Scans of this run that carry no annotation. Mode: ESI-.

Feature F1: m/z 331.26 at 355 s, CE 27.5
mass      intensity
-------------------
314.24    18
313.30    100

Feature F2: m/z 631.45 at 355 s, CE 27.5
mass      intensity
-------------------
613.66    41
612.67    62
602.74    29
588.65    29
570.47    51
366.43    36
365.35    100
364.49    73
349.37    30
280.27    31

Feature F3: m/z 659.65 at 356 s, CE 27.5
mass      intensity
-------------------
641.54    29
630.65    19
628.70    100
627.62    82
616.59    25
598.48    30
404.48    42
390.49    19
379.47    23
365.26    72

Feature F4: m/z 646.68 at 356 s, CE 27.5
mass      intensity
-------------------
628.63    53
627.62    98
617.63    35
616.66    78
614.62    38
391.48    27
390.46    100
365.40    54
364.38    26
263.21    21

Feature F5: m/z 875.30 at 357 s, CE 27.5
mass      intensity
-------------------
753.65    9
752.69    12
743.69    20
742.78    50
741.69    73
741.07    4
728.75    10
727.65    47
726.61    100

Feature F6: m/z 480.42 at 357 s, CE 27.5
mass      intensity
-------------------
425.31    12
424.39    67
423.62    10
409.38    100
408.59    14

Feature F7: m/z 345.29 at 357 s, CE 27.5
mass      intensity
-------------------
331.28    6
314.28    20
313.28    100

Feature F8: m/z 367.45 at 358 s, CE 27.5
mass      intensity
-------------------
353.40    15
352.36    36
351.25    56
350.39    31
349.47    100
333.44    16
323.30    18
311.26    13
310.09    68
213.25    24

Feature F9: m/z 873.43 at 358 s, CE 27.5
mass      intensity
-------------------
752.76    4
742.77    5
741.65    100
726.56    29

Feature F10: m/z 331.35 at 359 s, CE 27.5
mass      intensity
-------------------
331.30    5
314.32    22
313.32    100

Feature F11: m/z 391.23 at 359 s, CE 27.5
mass      intensity
-------------------
317.20    43
299.16    100

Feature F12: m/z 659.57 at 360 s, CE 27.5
mass      intensity
-------------------
641.61    25
628.61    38
627.61    32
626.77    17
616.76    19
599.46    12
598.55    43
404.48    21
365.36    100
311.13    10

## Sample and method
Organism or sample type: Rattus norvegicus
Instrument: Thermo Q Exactive Orbitrap
Preparation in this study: Brain hemisphere flash frozen in liquid nitrogen; reversed phase ACE Excel 2 C18-PFP column (100 x 2.1 mm, 2 um); Thermo Q Exactive Orbitrap, positive and negative modes.
Material: brain tissue
Method: negative mode, reversed phase C18-PFP
Sample: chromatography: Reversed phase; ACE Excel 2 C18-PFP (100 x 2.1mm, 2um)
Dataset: Cocaine administration and withdrawal
Accession: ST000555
